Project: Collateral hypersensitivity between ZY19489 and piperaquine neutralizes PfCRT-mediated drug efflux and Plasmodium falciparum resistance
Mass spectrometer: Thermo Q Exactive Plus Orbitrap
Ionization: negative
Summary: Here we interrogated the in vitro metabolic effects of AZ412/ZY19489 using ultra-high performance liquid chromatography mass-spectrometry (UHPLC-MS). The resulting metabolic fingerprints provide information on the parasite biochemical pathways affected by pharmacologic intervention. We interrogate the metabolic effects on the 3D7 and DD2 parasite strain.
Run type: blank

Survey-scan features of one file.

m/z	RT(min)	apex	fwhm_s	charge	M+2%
342.229	19.51	5.2e6	7	1	2
473.218	19.51	3.7e6	5	1	4
269.187	19.51	3.1e6	5	1	-
305.164	19.51	7.2e5	5	1	32
350.234	19.53	1.5e6	6	1	-
314.198	19.56	1.5e6	5	1	-
264.197	19.57	1.3e6	7	1	-
265.229	19.58	5.7e6	5	1	1
449.150	19.58	7.1e5	5	1	-
360.240	19.58	5.6e5	11	1	11
341.245	19.59	1.8e6	6	1	-
380.244	19.60	1.8e6	7	1	-
256.192	19.61	2.4e6	5	1	-
300.218	19.61	1.3e6	10	1	-
326.307	19.62	4.2e7	5	1	2
388.324	19.62	4.4e6	5	1	2
387.328	19.62	1.0e6	5	1	101
650.475	19.62	7.5e5	5	1	-
367.260	19.63	8.2e7	5	1	3
473.284	19.63	5.7e6	5	1	3
735.528	19.63	4.9e6	3	1	9
472.288	19.63	2.7e6	5	-	-
382.260	19.63	1.6e6	11	1	-
366.302	19.63	1.4e6	6	1	-
653.620	19.63	1.1e6	4	1	10
324.218	19.63	9.7e5	7	1	-
730.502	19.64	1.6e6	4	1	9
357.276	19.64	6.7e5	6	1	-
716.486	19.64	6.2e5	4	1	-
344.223	19.64	6.0e5	7	1	-
362.235	19.65	2.7e6	6	1	-
408.239	19.65	1.1e6	6	1	-
295.239	19.65	8.7e5	6	1	-
320.223	19.65	7.7e5	6	1	-
662.585	19.65	7.0e5	5	1	-
395.292	19.67	6.0e6	6	1	3
268.192	19.68	2.0e6	6	1	-
263.129	19.68	8.1e5	7	1	-
677.487	19.68	1.9e6	4	1	9
383.255	19.69	1.6e6	7	1	-
309.219	19.70	5.5e6	5	1	-
369.240	19.70	3.7e6	6	1	12
345.195	19.70	3.1e6	5	1	30
447.135	19.70	1.9e6	5	1	-
335.271	19.70	1.4e6	5	1	-
385.271	19.70	6.7e5	27	1	-
355.224	19.70	6.7e5	6	1	-
295.203	19.72	1.2e6	6	1	-
415.318	19.73	1.0e6	7	1	-
435.287	19.73	8.1e5	14	1	-
391.274	19.73	6.1e5	6	1	32
394.260	19.74	6.4e6	5	1	3
449.150	19.74	7.9e5	5	1	-
349.250	19.74	5.9e5	9	-	-
334.239	19.75	2.1e6	5	1	-
299.234	19.75	1.9e6	19	1	-
364.250	19.76	5.7e5	9	1	-
316.250	19.77	2.6e6	5	1	-
329.245	19.78	1.1e6	7	1	-
544.967	19.78	8.6e5	4	1	-
453.370	19.78	8.0e5	6	1	-
285.126	19.79	6.5e5	5	1	-
280.192	19.80	4.4e6	7	1	2
359.256	19.81	8.3e5	7	1	-
275.187	19.81	5.5e5	6	1	-
354.229	19.83	8.4e6	5	1	2
395.244	19.83	4.3e6	5	1	2
282.208	19.83	3.8e6	6	1	-
270.208	19.83	1.6e6	10	1	-
251.153	19.83	6.4e5	5	1	-
342.229	19.84	5.4e6	6	1	2
337.286	19.84	1.9e6	6	1	-
473.218	19.84	1.3e6	7	1	-
284.223	19.84	5.7e5	6	1	-
318.185	19.85	6.8e5	5	1	30
609.522	19.86	8.1e5	4	1	-
330.229	19.86	6.6e5	13	1	-
431.335	19.86	5.7e5	6	1	44
326.307	19.87	2.8e7	6	1	2
252.161	19.87	1.3e6	7	1	-
432.331	19.87	1.1e6	6	1	-
291.160	19.87	6.3e5	6	1	-
388.325	19.87	3.1e6	6	1	5
387.328	19.87	7.5e5	5	1	93
277.145	19.87	5.7e5	5	1	-
409.344	19.88	2.9e6	9	1	3
437.339	19.89	3.5e6	5	1	3
357.313	19.89	2.1e6	5	1	-
349.227	19.89	5.6e5	5	-	-
381.276	19.90	5.4e6	5	1	2
313.250	19.90	7.1e5	5	1	-
254.213	19.91	3.6e6	5	1	-
395.292	19.92	2.9e6	6	1	3
513.391	19.92	6.0e5	6	1	-
336.201	19.93	4.4e6	5	1	1
335.205	19.93	2.3e6	6	1	26
292.194	19.93	1.1e6	5	1	13
343.261	19.93	9.3e5	7	1	-
461.360	19.93	8.0e5	4	1	-
566.454	19.93	7.9e5	4	1	-
312.180	19.93	6.8e5	6	1	-
512.407	19.93	5.7e5	3	1	-
341.245	19.94	1.2e6	6	1	-
277.181	19.97	3.6e6	5	1	-
695.313	19.97	8.2e5	18	1	9
332.187	19.98	1.5e6	7	1	-
256.192	19.98	7.1e5	10	1	-
282.208	20.00	4.5e6	7	1	-
316.250	20.00	3.5e6	5	1	-
279.208	20.00	1.4e6	6	1	-
256.229	20.00	8.7e5	6	1	-
337.250	20.00	8.3e5	6	1	-
263.166	20.00	6.5e5	5	1	-
352.250	20.01	8.3e5	9	1	-
368.245	20.02	7.3e5	20	1	-
394.260	20.03	9.4e6	5	1	2
445.200	20.03	9.3e6	5	1	3
431.185	20.03	6.3e5	5	1	-
370.216	20.03	5.6e5	5	1	33
312.219	20.04	1.5e6	10	1	-
594.964	20.04	1.1e6	4	1	-
277.145	20.05	2.8e6	7	1	-
272.223	20.05	2.0e6	6	1	-
369.276	20.05	9.5e5	17	1	-
308.200	20.05	5.3e5	5	1	34
360.240	20.06	1.2e6	6	1	-
396.276	20.08	5.1e6	8	1	3
321.219	20.08	1.4e6	5	1	-
320.223	20.08	7.6e5	9	1	35
392.245	20.08	6.0e5	10	1	-
427.318	20.09	7.6e5	8	1	-
355.261	20.09	5.2e5	10	1	-
297.219	20.13	6.1e5	8	1	-
323.234	20.14	1.2e6	5	1	-
343.261	20.15	1.5e6	5	1	-
413.303	20.15	1.5e6	7	1	-
383.256	20.15	9.4e5	6	1	-
453.370	20.16	3.5e6	6	1	4
353.281	20.16	1.1e6	5	1	-
362.234	20.16	8.5e5	7	1	-
399.287	20.16	6.4e5	12	1	-
408.276	20.16	5.2e5	6	1	-
263.213	20.17	7.2e6	5	1	1
415.318	20.17	9.6e5	17	1	-
357.240	20.17	5.8e5	6	1	-
302.234	20.17	5.6e5	5	1	-
257.166	20.18	1.0e6	5	1	-
428.874	20.18	1.0e6	5	1	76
332.245	20.18	8.9e5	5	1	-
488.895	20.18	7.8e5	5	1	80
299.190	20.18	5.3e5	5	1	34
391.274	20.20	6.7e5	6	1	33
404.281	20.21	1.2e6	5	1	-
401.339	20.22	1.2e6	13	1	-
371.328	20.23	8.5e6	6	1	2
409.308	20.23	2.4e6	5	1	-
427.282	20.23	6.4e5	11	1	-
341.318	20.24	6.9e5	12	1	-
262.181	20.24	6.3e5	5	1	-
654.544	20.26	5.9e5	4	1	-
282.208	20.27	1.7e7	5	1	1
342.229	20.27	8.1e6	5	1	2
318.185	20.27	2.5e6	5	1	34
324.218	20.27	2.4e6	5	1	-
328.213	20.27	2.0e6	5	1	-
299.234	20.27	1.8e6	7	1	-
335.211	20.27	1.3e6	6	-	-
284.223	20.28	3.7e6	11	1	-
279.208	20.28	8.3e5	8	1	-
449.303	20.28	8.0e5	19	1	-
368.245	20.29	9.0e5	6	1	-
358.260	20.30	9.3e5	6	1	-
554.527	20.31	1.1e6	9	1	-
264.197	20.31	5.2e5	12	1	-
425.303	20.32	3.6e6	5	1	3
344.245	20.32	2.1e6	10	1	-
292.192	20.32	2.0e6	5	1	-
361.271	20.32	6.8e5	5	1	-
332.224	20.33	2.1e6	5	1	-
351.266	20.34	7.6e6	5	1	2
310.239	20.34	5.4e5	6	1	-
465.298	20.36	5.2e5	7	1	-
393.277	20.38	1.3e6	6	1	-
356.245	20.39	3.4e6	5	1	2
430.366	20.39	8.6e5	6	1	-
411.287	20.41	1.9e6	10	1	-
394.308	20.41	1.3e6	6	1	-
465.370	20.41	6.0e5	6	1	-
327.237	20.42	2.5e6	2	-	-
401.303	20.44	7.0e5	8	1	-
326.234	20.45	1.6e7	5	1	2
270.208	20.45	5.3e6	5	1	-
369.276	20.45	2.0e6	6	1	-
473.219	20.45	1.9e6	11	1	5
371.256	20.45	7.1e5	5	1	14
376.233	20.45	6.0e5	5	1	-
266.213	20.46	5.9e5	7	-	-
455.423	20.46	5.2e5	12	1	-
375.266	20.47	7.1e5	5	1	-
439.274	20.47	6.7e5	5	1	28
463.319	20.48	2.4e6	5	1	4
423.324	20.48	2.1e6	6	1	-
389.258	20.48	1.1e6	8	-	-
272.223	20.48	6.8e5	6	1	-
413.303	20.50	4.6e6	9	1	-
568.543	20.50	9.6e5	9	1	7
334.239	20.50	6.0e5	11	-	-
265.148	20.54	4.2e6	5	1	5
353.282	20.54	9.7e5	10	1	-
357.277	20.55	1.2e6	5	1	-
302.234	20.55	1.0e6	5	1	-
465.334	20.55	5.6e5	9	1	-
399.287	20.57	6.2e6	6	1	3
354.266	20.57	7.2e5	6	1	-
465.298	20.58	5.7e5	5	1	-
269.213	20.60	6.4e5	6	1	-
343.297	20.64	1.7e6	5	1	-
404.281	20.64	1.3e6	6	1	-
440.258	20.64	5.6e5	6	1	37
362.235	20.65	6.8e5	6	1	-
340.214	20.67	1.4e6	5	1	-
280.192	20.67	1.2e6	6	1	-
397.308	20.67	6.0e5	7	-	-
393.349	20.67	5.7e5	6	1	-
433.308	20.68	6.1e5	5	1	-
425.339	20.68	6.0e5	6	1	-
453.371	20.69	3.7e6	6	1	4
425.303	20.69	1.4e6	6	1	-
344.245	20.70	1.1e6	6	1	-
340.250	20.71	3.6e6	5	1	2
359.256	20.71	8.2e5	5	1	-
365.282	20.71	7.7e5	6	1	-
463.319	20.73	1.3e6	6	1	-
298.203	20.75	1.0e6	5	1	-
481.402	20.75	9.4e5	14	1	-
457.402	20.77	1.4e6	8	1	5
421.308	20.80	8.5e5	9	1	-
427.282	20.84	8.4e5	8	1	-
385.344	20.84	5.3e5	5	1	-
284.223	20.85	1.0e6	5	1	-
328.250	20.85	7.9e5	5	1	-
309.175	20.85	6.6e5	5	1	-
348.255	20.85	6.2e5	9	1	-
424.344	20.85	6.1e5	8	1	-
414.334	20.85	5.3e5	6	1	-
412.271	20.87	1.6e6	5	1	3
464.302	20.87	5.3e5	6	1	-
385.308	20.88	2.4e6	5	1	2
386.292	20.88	1.5e6	6	1	6
438.360	20.91	1.8e6	8	1	4
441.334	20.94	1.5e6	10	1	-
311.169	20.97	8.7e5	8	1	5
568.507	20.98	8.8e5	17	1	-
449.303	21.01	1.2e6	5	1	-
334.240	21.02	6.5e5	5	1	-
464.303	21.03	6.4e5	11	1	-
457.402	21.04	1.0e6	6	1	-
354.266	21.04	5.5e5	12	1	-
284.224	21.05	6.3e6	5	1	1
390.249	21.05	6.9e5	5	1	83
359.256	21.06	5.8e5	5	1	-
421.308	21.08	7.7e5	6	1	-
747.520	21.10	2.1e6	82	-	-
596.575	21.10	7.2e5	6	1	8
371.292	21.15	2.1e6	5	1	2
250.145	21.15	5.7e5	5	1	-
748.523	21.16	9.0e5	80	-	-
467.350	21.16	6.6e5	12	1	-
443.386	21.17	8.3e5	6	1	-
296.224	21.22	1.3e6	5	1	-
400.308	21.23	2.1e6	6	1	3
455.386	21.24	4.6e6	6	1	4
270.208	21.25	7.0e5	5	1	-
354.266	21.26	1.4e6	8	1	-
433.308	21.27	6.6e5	6	1	-
293.180	21.31	2.1e6	5	1	5
457.402	21.31	1.5e6	8	1	5
344.245	21.33	5.3e6	5	1	2
481.402	21.33	1.9e6	6	1	4
284.224	21.33	9.9e5	5	1	-
438.360	21.34	5.5e6	6	1	4
325.185	21.34	1.3e6	6	1	4
401.303	21.34	8.3e5	8	1	-
397.308	21.35	1.6e6	8	1	-
413.376	21.40	4.9e6	6	1	3
283.239	21.40	3.5e6	5	1	-
475.393	21.40	7.0e5	5	1	-
428.350	21.41	1.9e6	5	1	3
272.223	21.42	2.3e6	5	1	-
361.250	21.46	5.6e5	5	1	-
483.345	21.47	6.2e5	7	1	-
297.244	21.48	5.5e5	7	1	-
400.308	21.49	6.0e6	5	1	3
371.292	21.49	1.6e6	5	1	-
415.318	21.49	1.4e6	7	1	3
374.234	21.49	8.7e5	5	1	-
493.329	21.50	9.9e5	5	1	5
433.309	21.50	6.2e5	5	1	-
443.386	21.50	6.1e5	7	1	-
469.365	21.53	7.3e5	18	1	-
406.261	21.53	5.3e5	5	1	-
455.423	21.54	1.2e6	9	1	5
469.438	21.59	1.6e6	8	1	5
319.228	21.59	1.4e6	8	1	-
471.381	21.59	5.5e5	9	1	-
427.318	21.62	9.6e5	12	1	4
425.303	21.62	7.7e5	6	1	-
272.224	21.64	1.2e6	5	1	-
290.177	21.64	1.2e6	5	1	-
413.376	21.66	8.4e6	8	1	4
475.393	21.66	1.6e6	8	1	4
467.350	21.66	6.5e5	7	1	-
397.308	21.67	9.9e5	9	1	-
481.402	21.71	1.7e6	7	1	5
526.459	21.71	7.3e5	11	1	5
457.402	21.75	3.6e6	9	1	4
433.358	21.75	7.9e5	8	1	33
307.195	21.77	5.3e5	5	1	-
438.359	21.78	1.1e7	7	1	4
415.319	21.78	4.0e6	6	1	3
391.275	21.78	1.4e6	5	1	31
432.385	21.78	1.4e6	12	1	5
355.297	21.78	7.8e5	6	1	-
339.200	21.79	5.7e5	7	1	-
424.344	21.79	5.4e5	7	1	-
284.223	21.82	3.9e6	5	1	1
455.422	21.82	3.8e6	8	1	5
517.440	21.82	5.5e5	8	1	-
483.381	21.85	1.4e6	6	1	5
389.292	21.86	1.6e6	8	1	-
427.391	21.88	3.1e7	6	1	4
489.409	21.88	5.1e6	6	1	4
488.412	21.88	1.2e6	7	-	-
533.415	21.88	9.0e5	6	1	4
509.394	21.88	7.5e5	8	1	-
254.249	21.89	1.8e6	6	1	-
354.266	21.89	9.1e5	9	1	-
255.233	21.93	3.3e6	3	-	-
255.233	21.98	6.9e6	3	1	1
272.223	21.98	5.4e5	6	1	-
317.251	22.00	5.5e5	8	1	-
413.376	22.01	1.1e7	5	1	3
475.393	22.01	1.6e6	6	1	5
483.381	22.03	2.2e6	6	1	5
304.229	22.03	7.4e5	6	1	-
413.304	22.07	7.4e5	7	1	-
385.345	22.09	8.6e5	6	1	-
455.387	22.12	8.5e5	19	1	4
427.391	22.33	3.6e7	6	1	4
488.412	22.33	1.4e6	6	-	-
489.409	22.34	6.1e6	6	1	4
254.249	22.34	2.3e6	6	1	-
533.415	22.34	9.4e5	6	1	5
509.394	22.34	9.2e5	7	1	5
415.319	22.37	2.4e6	6	1	3
355.297	22.37	1.1e6	7	1	-
